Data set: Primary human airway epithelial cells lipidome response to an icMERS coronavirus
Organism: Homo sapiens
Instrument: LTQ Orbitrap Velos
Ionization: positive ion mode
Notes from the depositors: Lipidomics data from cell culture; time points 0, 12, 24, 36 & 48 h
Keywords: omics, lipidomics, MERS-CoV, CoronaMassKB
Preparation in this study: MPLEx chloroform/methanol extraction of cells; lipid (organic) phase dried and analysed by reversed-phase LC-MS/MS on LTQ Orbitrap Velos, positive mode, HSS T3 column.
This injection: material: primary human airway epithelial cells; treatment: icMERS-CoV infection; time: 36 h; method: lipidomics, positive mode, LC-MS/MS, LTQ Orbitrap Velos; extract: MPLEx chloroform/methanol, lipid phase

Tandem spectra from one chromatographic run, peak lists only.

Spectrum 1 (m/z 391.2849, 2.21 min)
71.0527  94, 113.1064  294, 148.9724  742, 166.9864  184, 260.9792  227, 279.0953  999, 329.2372  23, 330.9533  87, 349.1166  27, 356.2688  27, 373.2626  79, 374.2637  41

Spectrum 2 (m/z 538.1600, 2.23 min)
149.0450  809, 150.0436  105, 151.0417  226, 167.0555  282, 168.0547  45, 169.0525  67, 221.0845  108, 223.0646  95, 225.0441  85, 227.0394  35, 239.0949  80, 281.0514  420, 282.0518  180, 283.0486  494, 299.0619  850, 300.0624  364, 301.0593  999, 328.9615  55, 343.0165  83, 344.9766  168, 345.9769  138, 346.9745  411, 357.0714  52, 359.0285  60, 360.0289  57, 361.0270  155, 416.0375  48, 417.0352  323

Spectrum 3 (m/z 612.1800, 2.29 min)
149.0450  221, 151.0409  41, 167.0556  78, 221.0843  254, 222.0842  67, 223.0813  110, 239.0953  166, 240.0957  34, 241.0932  70, 281.0517  105, 282.0528  39, 283.0489  66, 285.0096  210, 286.0101  110, 287.0068  185, 299.0623  211, 300.0628  77, 301.0594  138, 346.9752  44, 355.0705  597, 356.0708  400, 357.0682  999, 401.9817  38, 402.9830  128, 415.0371  42, 417.0352  111, 420.9941  88, 491.0591  45

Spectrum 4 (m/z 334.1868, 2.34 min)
95.0394  136, 97.0515  218, 99.0479  209, 109.0223  143, 111.0292  119, 113.0710  119, 115.1410  278, 123.1195  111, 125.0884  106, 131.0988  91, 131.9300  102, 141.0033  184, 149.0161  197, 157.0503  157, 166.9796  183, 169.0545  253, 171.1333  167, 173.0496  93, 185.0987  99, 213.1534  115, 244.0918  114, 262.0240  114, 271.1312  121, 274.2086  93, 299.0467  293, 316.2851  694, 317.1403  999, 326.2516  133

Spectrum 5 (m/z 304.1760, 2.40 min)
113.0038  26, 127.1578  22, 151.0057  27, 153.1957  90, 175.0523  33, 182.0084  36, 187.0669  116, 206.1410  22, 215.1035  111, 224.2017  42, 232.0470  49, 244.2030  73, 253.2892  28, 258.2874  120, 259.1837  250, 261.1752  76, 262.0943  103, 262.9713  29, 269.1873  115, 269.8531  48, 276.0356  104, 286.0983  279, 287.1931  999

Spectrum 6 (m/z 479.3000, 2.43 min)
139.0778  56, 179.1309  51, 233.1277  45, 330.2408  55, 336.3794  54, 338.1007  62, 370.3935  60, 372.2864  60, 375.2542  90, 381.1098  260, 382.8815  95, 399.0328  80, 403.3580  54, 415.4005  50, 418.9855  105, 420.3860  55, 421.3389  83, 424.0294  39, 433.9606  52, 435.6622  163, 443.2838  70, 444.4040  44, 445.2902  96, 446.1407  78, 461.3069  925, 462.3132  999, 469.4859  56, 471.2505  57

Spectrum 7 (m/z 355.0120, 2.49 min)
151.0596  50, 165.1595  36, 209.1599  39, 225.0320  63, 235.2879  39, 247.1646  39, 251.2174  42, 253.1397  47, 263.1893  44, 267.1144  367, 277.2321  40, 279.1367  52, 281.0007  41, 285.2064  62, 293.1157  342, 294.2667  36, 295.1110  262, 299.1987  83, 308.9860  386, 310.0706  107, 311.0051  62, 315.0194  37, 319.3031  104, 320.1765  61, 327.2810  114, 336.9281  999, 338.0703  260, 343.6794  39

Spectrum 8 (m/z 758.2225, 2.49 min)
106.8856  37, 115.0273  33, 149.0448  506, 167.0554  188, 167.1233  30, 174.8989  35, 211.0905  31, 221.0841  288, 225.0427  312, 239.0944  197, 280.8047  35, 281.0511  543, 285.0096  118, 299.0619  999, 326.9614  53, 341.0175  284, 344.9754  154, 355.0696  393, 359.0280  638, 390.2638  32, 400.9837  45, 415.0360  467, 429.0889  142, 475.0030  71, 503.1165  47, 532.1090  31, 567.2612  33, 743.1655  34

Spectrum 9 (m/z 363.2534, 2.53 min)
99.1067  474, 149.1476  173, 163.0999  32, 180.2238  36, 201.0543  48, 218.1049  33, 221.2474  44, 224.1032  31, 246.3034  48, 247.1665  999, 265.2301  212, 267.0554  44, 271.2607  46, 294.0327  36, 300.2081  63, 303.2051  37, 304.1657  35, 310.9560  31, 317.2011  51, 318.2371  104, 319.1847  32, 327.3424  105, 329.1400  41, 331.3318  34, 334.9473  49, 345.1539  864, 346.2250  210, 347.2024  108

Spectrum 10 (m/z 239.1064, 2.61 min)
89.0405  55, 105.1404  68, 109.1120  24, 131.0908  151, 133.0495  104, 137.1338  21, 151.1571  36, 153.1101  24, 161.1097  59, 165.1102  30, 175.1430  50, 177.0735  89, 179.1468  108, 181.1746  70, 193.1913  190, 195.1015  91, 196.1022  56, 197.1593  106, 203.2116  97, 211.1814  99, 220.1526  68, 221.1326  999, 222.0764  64

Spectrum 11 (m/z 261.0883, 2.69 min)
145.1072  21, 151.1488  56, 159.1423  21, 163.2013  22, 187.0721  40, 189.1205  32, 197.2178  22, 198.2331  41, 199.1792  52, 201.1635  75, 203.2361  60, 214.1607  56, 215.1337  194, 216.1772  63, 217.1663  33, 219.1635  56, 225.1543  103, 226.1775  72, 229.1395  26, 233.1372  174, 242.1440  126, 243.1488  999, 244.0968  151

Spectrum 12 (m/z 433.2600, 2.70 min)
98.9843  999, 99.0443  37, 105.0334  60, 117.0099  74, 123.0803  30, 133.0856  67, 147.0199  30, 155.0702  124, 163.1129  30, 171.1122  23, 173.0806  25, 173.1910  20, 195.0356  29, 208.9532  219, 210.9500  287, 217.1098  35, 260.9923  32, 283.0413  21, 318.9274  22, 320.9187  38, 321.0321  71, 322.9182  26, 377.0876  205, 389.1911  32, 397.2443  24, 415.2538  25, 415.2834  24, 433.2661  172

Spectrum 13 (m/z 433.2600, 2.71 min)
209.1656  37, 210.7824  45, 289.2449  44, 318.9550  57, 321.0837  397, 322.9193  230, 341.3671  29, 345.4062  42, 352.3107  71, 356.3251  31, 357.3067  31, 370.2336  150, 371.1566  48, 373.2947  45, 375.3293  32, 377.1680  391, 378.1573  42, 387.2966  143, 388.2820  203, 389.3569  53, 390.3769  38, 397.2624  145, 398.2854  57, 405.3178  63, 415.2939  999, 416.2769  507, 423.6617  29, 424.5087  114

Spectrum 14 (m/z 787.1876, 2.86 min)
184.0629  347, 184.8939  41, 433.3888  25, 487.3942  25, 535.3453  34, 601.6462  529, 602.6232  999, 603.5759  71, 605.7064  104, 630.6541  23, 632.7180  102, 633.7325  275, 645.6266  21, 673.4030  24, 688.9333  41, 689.7960  78, 705.5758  27, 715.7190  28, 726.3877  56, 741.2448  25, 742.4565  23, 743.6855  61, 744.9629  23, 751.7968  67, 752.5745  36, 768.7756  123, 769.5044  392, 770.5490  103

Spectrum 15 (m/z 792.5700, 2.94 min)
605.6796  127, 606.6682  197, 607.6572  999, 774.7375  29

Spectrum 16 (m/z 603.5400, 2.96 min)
135.0032  33, 149.0887  46, 163.1825  39, 247.2565  69, 263.2890  57, 265.1978  530, 267.2271  33, 272.9714  27, 303.3323  26, 319.2526  176, 321.3174  168, 341.3044  319, 454.3078  26, 498.0056  26, 529.5664  68, 540.4162  46, 543.4160  35, 544.1736  47, 547.3812  36, 550.3446  31, 567.3423  39, 568.3792  98, 585.4414  321, 586.3962  223, 587.4101  30, 594.9412  55, 596.0642  53, 603.5399  999

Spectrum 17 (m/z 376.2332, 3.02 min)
97.1280  59, 99.0826  134, 109.1328  40, 111.1305  49, 113.0224  95, 123.1618  48, 125.0797  52, 141.1299  34, 157.0843  266, 167.0794  35, 169.1443  103, 171.1569  49, 183.1353  54, 195.1800  43, 241.1774  39, 246.1942  75, 295.2221  34, 299.2249  67, 301.2865  36, 302.2835  34, 309.2981  35, 313.2193  124, 316.3474  48, 331.3087  123, 332.2735  52, 341.2471  559, 358.2830  335, 359.2517  999

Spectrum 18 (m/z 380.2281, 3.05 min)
99.0557  40, 123.1551  56, 157.0460  55, 169.1910  47, 180.2098  51, 198.1967  64, 222.1272  57, 266.1337  43, 278.1662  173, 292.2473  81, 299.2077  40, 306.2142  55, 320.1980  169, 321.0244  46, 322.1244  116, 326.3606  41, 329.1973  64, 334.1733  195, 335.3182  69, 336.2550  257, 337.1544  57, 344.3706  72, 345.1966  72, 348.2798  74, 352.3651  57, 362.2232  999, 363.2804  509, 371.4513  309

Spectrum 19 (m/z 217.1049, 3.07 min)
83.1069  378, 91.1043  173, 95.1159  64, 111.1324  115, 112.0941  74, 134.9621  125, 138.8505  53, 153.1731  129, 155.1617  326, 156.1692  393, 159.1752  29, 169.1927  66, 173.2108  202, 175.2051  253, 181.2333  130, 183.0610  180, 184.1214  46, 187.1210  667, 188.0802  74, 199.1163  965, 200.0985  999

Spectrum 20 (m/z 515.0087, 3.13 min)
104.9925  353, 186.9955  999, 268.9988  516

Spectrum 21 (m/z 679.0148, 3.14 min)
104.9924  106, 186.9955  432, 268.9988  999

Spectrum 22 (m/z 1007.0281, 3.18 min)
515.0996  23, 679.0944  121, 761.2128  42, 841.3782  27, 843.0581  999, 843.8408  26, 925.1681  219

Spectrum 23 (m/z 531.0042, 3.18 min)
104.9925  168, 120.9665  21, 120.9874  22, 144.9848  274, 186.9954  342, 202.9695  47, 203.0651  45, 226.9880  999, 268.9989  231, 308.9914  22

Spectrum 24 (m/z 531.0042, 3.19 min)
367.1047  35, 449.0454  103, 472.3858  22, 473.0857  361, 486.3706  58, 487.0790  999, 487.9785  25

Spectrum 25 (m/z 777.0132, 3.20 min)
92.9560  34, 104.9924  213, 108.1178  42, 128.9532  72, 144.9847  164, 148.1404  42, 186.9954  426, 202.9691  65, 226.9878  999, 268.9987  476, 274.0652  41, 284.9722  41, 308.9904  44, 487.4431  47, 563.9285  37, 567.7466  41, 582.7408  36, 590.5131  38, 619.3314  42

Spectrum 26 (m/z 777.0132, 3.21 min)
569.1065  47, 613.0310  190, 695.1583  102, 701.1113  59, 717.7419  40, 719.0479  353, 731.3500  46, 733.0299  999, 748.4806  28, 755.2788  26

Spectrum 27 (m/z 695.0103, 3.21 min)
100.8753  21, 104.9919  42, 128.9536  38, 144.9846  64, 152.8415  23, 186.9956  145, 226.9882  999, 268.9987  567, 284.9741  50, 308.9921  64, 390.9968  102, 432.9890  39, 538.9440  20

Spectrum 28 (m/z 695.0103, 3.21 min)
487.1272  30, 531.0065  173, 613.1548  63, 635.6014  24, 637.0251  350, 649.4362  24, 651.0131  999

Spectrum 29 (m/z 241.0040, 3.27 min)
63.0239  27, 81.1051  25, 105.1285  27, 125.1234  26, 133.0707  69, 134.1678  55, 135.0364  36, 145.1682  134, 159.0118  759, 163.1040  21, 164.1426  42, 167.1983  27, 177.1909  64, 179.1334  68, 181.1961  41, 182.0894  138, 183.1660  26, 185.1168  61, 195.0259  49, 196.1812  59, 197.1540  43, 199.0843  76, 205.1932  159, 209.1819  160, 223.2251  999, 224.2777  65, 227.0114  523, 228.1496  44

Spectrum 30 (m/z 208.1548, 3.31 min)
69.1015  155, 72.0739  60, 88.0996  605, 114.1162  103, 123.1157  67, 126.1249  88, 129.1040  159, 132.0001  127, 144.0553  44, 146.1768  999, 148.9808  90, 163.0504  102, 165.2073  53, 166.0164  57, 172.9716  64, 180.1606  278, 190.1279  788, 191.0505  112

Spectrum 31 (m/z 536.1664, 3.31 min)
149.0450  509, 167.0556  174, 221.0844  97, 223.0637  97, 225.0433  31, 239.0949  70, 281.0514  547, 299.0620  999, 326.9656  39, 341.0178  72, 344.9764  185, 355.0696  23, 359.0286  157, 415.0367  423, 503.1056  27

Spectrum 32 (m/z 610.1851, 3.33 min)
128.9535  35, 149.0449  168, 167.0555  48, 221.0843  235, 225.0429  28, 239.0949  172, 266.9985  27, 281.0511  106, 285.0096  274, 299.0618  208, 344.9767  48, 355.0700  999, 400.9847  102, 415.0366  103, 418.9955  80, 489.0557  21

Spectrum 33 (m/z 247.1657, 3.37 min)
113.1279  229, 123.1588  70, 133.0719  112, 141.0457  76, 142.9581  69, 149.1922  219, 164.9172  133, 173.1928  226, 174.9750  21, 177.2015  80, 184.9750  26, 191.1995  120, 201.1201  143, 202.0705  87, 203.0996  385, 205.1862  176, 206.9376  33, 212.0359  40, 219.2275  83, 229.2458  999, 230.1828  155

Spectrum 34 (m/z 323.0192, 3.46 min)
122.1062  62, 123.1221  22, 128.8648  66, 164.9408  62, 179.1390  83, 193.1151  29, 201.2170  117, 207.1777  125, 209.0185  43, 211.0135  106, 217.2163  147, 223.1990  33, 224.9012  96, 233.2386  28, 239.2227  97, 245.1839  101, 248.9707  84, 259.2521  63, 265.7867  52, 277.3438  324, 279.1174  33, 287.2415  26, 290.7793  151, 304.3189  37, 305.2618  999, 306.0281  26, 308.2784  34

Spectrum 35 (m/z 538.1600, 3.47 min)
128.9537  71, 149.0448  763, 150.0431  87, 151.0417  196, 167.0557  227, 169.0528  52, 221.0842  117, 223.0647  99, 225.0598  71, 281.0514  438, 282.0514  195, 283.0485  494, 299.0616  834, 300.0623  385, 301.0590  999, 328.9617  66, 341.0178  46, 343.0165  112, 344.9756  100, 345.9771  70, 346.9742  273, 359.0288  58, 360.0258  56, 361.0262  205, 415.0359  142, 416.0363  67, 417.0344  828, 505.1071  63

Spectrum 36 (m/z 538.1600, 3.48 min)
281.1392  82, 282.1031  31, 282.9753  106, 504.4756  24, 505.1642  385, 519.8527  25, 521.1587  999

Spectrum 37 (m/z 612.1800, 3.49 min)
128.9539  37, 149.0448  232, 151.0424  41, 167.0556  57, 221.0841  302, 222.0847  74, 223.0806  103, 239.0950  178, 240.0962  41, 241.0915  75, 281.0515  84, 283.0480  75, 285.0093  280, 286.0099  96, 287.0070  187, 299.0621  210, 300.0629  61, 301.0593  129, 344.9810  39, 346.9743  44, 355.0699  579, 356.0700  359, 357.0674  999, 402.9831  119, 415.0331  35, 417.0338  111, 420.9937  114, 491.0588  41

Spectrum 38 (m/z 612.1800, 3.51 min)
221.0905  30, 223.0554  26, 281.0873  26, 283.0938  32, 355.0399  615, 356.0453  339, 357.0559  999, 358.0193  27, 371.1231  24, 372.1970  49, 373.1952  92, 417.0013  25, 568.1058  30, 579.1945  100, 581.9194  21, 590.1322  20, 594.1043  49, 595.1152  125

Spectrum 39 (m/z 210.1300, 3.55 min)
88.1062  28, 152.1465  30, 166.1919  91, 168.1889  21, 178.0233  93, 192.1205  999, 193.0170  39

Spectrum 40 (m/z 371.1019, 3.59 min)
128.9530  72, 149.0451  95, 183.0777  20, 186.9108  29, 266.9989  103, 285.0100  999, 299.0623  51, 309.3614  24, 310.2698  22, 311.2648  24, 355.0702  648

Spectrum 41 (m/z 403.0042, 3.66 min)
103.0753  85, 107.8604  28, 128.9533  88, 131.9562  28, 133.0859  102, 142.9487  44, 156.9483  90, 157.9474  25, 164.9295  62, 186.9118  44, 267.3061  34, 280.3330  32, 300.3161  30, 331.2098  78, 359.2045  101, 384.9928  999, 385.9980  68, 403.0049  726

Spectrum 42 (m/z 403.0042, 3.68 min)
241.1891  20, 307.0610  21, 315.0836  22, 318.2934  23, 329.1914  33, 343.0306  20, 345.2740  26, 359.3204  38, 366.4426  24, 367.3423  65, 368.4406  29, 385.2676  999, 386.1810  411, 386.9123  21, 394.1194  62

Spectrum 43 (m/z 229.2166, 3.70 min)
89.0373  538, 97.1112  133, 101.1186  54, 113.0673  56, 115.1290  52, 117.1577  184, 123.1116  74, 125.1395  42, 131.0809  85, 139.1704  68, 141.1323  123, 145.1649  71, 153.1960  81, 155.1133  745, 156.1737  92, 169.1420  72, 171.1190  52, 173.2101  182, 181.1702  75, 183.1496  442, 184.1409  46, 193.1977  167, 194.2058  36, 197.1452  201, 199.1788  68, 201.2147  64, 211.1879  999, 212.1316  69

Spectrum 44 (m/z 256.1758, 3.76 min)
123.1172  30, 124.1210  30, 126.0037  23, 156.1384  86, 174.1139  41, 174.1490  999, 196.1415  107, 238.1440  52

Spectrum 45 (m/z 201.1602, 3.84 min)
58.0901  86, 74.0412  999, 101.9919  156, 112.1460  31, 123.0698  146, 138.1003  771, 141.0744  26, 145.0726  44, 153.1543  30, 156.0576  573, 156.9696  27, 160.0244  25, 168.0808  314, 171.0997  203, 173.1165  149, 183.0819  320, 184.1259  164

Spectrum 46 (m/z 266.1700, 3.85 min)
111.0509  97, 117.1510  67, 121.1469  65, 150.0462  43, 161.1726  45, 162.0727  47, 163.1427  59, 164.1561  110, 168.1196  39, 170.1039  63, 178.0832  51, 184.1211  47, 187.1857  52, 203.1434  42, 204.1638  54, 206.2308  46, 207.1042  129, 215.8517  47, 220.1829  104, 221.2652  49, 222.1906  90, 230.1711  74, 231.1287  76, 238.1861  50, 247.3138  216, 248.2121  999, 249.2002  261, 251.1212  38

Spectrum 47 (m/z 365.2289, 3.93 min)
158.2050  81, 195.2004  149, 203.1936  138, 208.1667  91, 233.2775  106, 242.1780  82, 249.1949  239, 252.1259  101, 266.2661  135, 267.2635  166, 269.3158  121, 290.2182  141, 291.2310  156, 295.1675  84, 301.3309  106, 302.1043  175, 305.2060  145, 307.2282  176, 309.3712  154, 319.2693  116, 320.0675  78, 321.2292  201, 322.2100  126, 329.4056  196, 330.3248  91, 333.2918  120, 347.2586  999, 348.3125  142

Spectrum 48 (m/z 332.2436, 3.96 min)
100.1043  999, 133.0580  36, 156.1494  27, 177.1424  23, 215.2234  52, 227.0305  26, 230.8950  20, 235.1335  138, 247.2431  25, 254.1074  30, 257.0670  63, 269.1456  37, 273.0892  53, 279.2093  102, 279.8679  22, 287.2686  34, 288.1322  37, 290.1534  47, 297.2517  61, 314.2952  163, 315.1429  279, 323.8038  29

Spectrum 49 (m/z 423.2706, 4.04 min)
101.1352  59, 169.0356  70, 230.0577  54, 231.2315  60, 251.1822  80, 268.2203  43, 279.1645  64, 289.1375  53, 293.2360  49, 295.1979  56, 303.2904  66, 307.2149  41, 309.2974  84, 323.0880  59, 329.3643  101, 335.3220  129, 337.3824  69, 347.1489  66, 349.2958  62, 361.1678  87, 363.2626  171, 365.2177  66, 379.1169  120, 387.3102  62, 404.4627  75, 405.3077  999, 406.2346  288, 415.0584  263

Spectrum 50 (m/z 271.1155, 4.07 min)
74.0913  32, 97.0590  31, 99.1059  24, 101.0277  39, 113.0278  259, 123.0285  190, 125.0522  78, 137.0119  307, 138.0700  88, 139.0572  79, 155.0893  32, 156.2050  60, 158.1678  29, 171.0723  187, 172.1434  38, 181.0846  131, 183.1146  127, 197.0198  999, 197.9897  50, 211.0938  118, 212.1080  59, 213.0867  105, 225.1882  48, 226.9684  32, 239.1432  58, 243.1936  34, 253.1102  405, 254.0746  84

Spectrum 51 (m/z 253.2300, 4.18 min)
103.1020  53, 123.0591  87, 125.1276  25, 137.1135  28, 139.0533  29, 140.1245  63, 147.1742  47, 151.1807  26, 165.1411  27, 175.1526  38, 177.0992  58, 179.1180  48, 180.1905  39, 189.1910  21, 193.1292  88, 195.1805  130, 197.1971  45, 207.1129  76, 209.1427  34, 211.1126  50, 217.1978  148, 221.1204  24, 225.2677  47, 235.1018  999, 236.2556  101
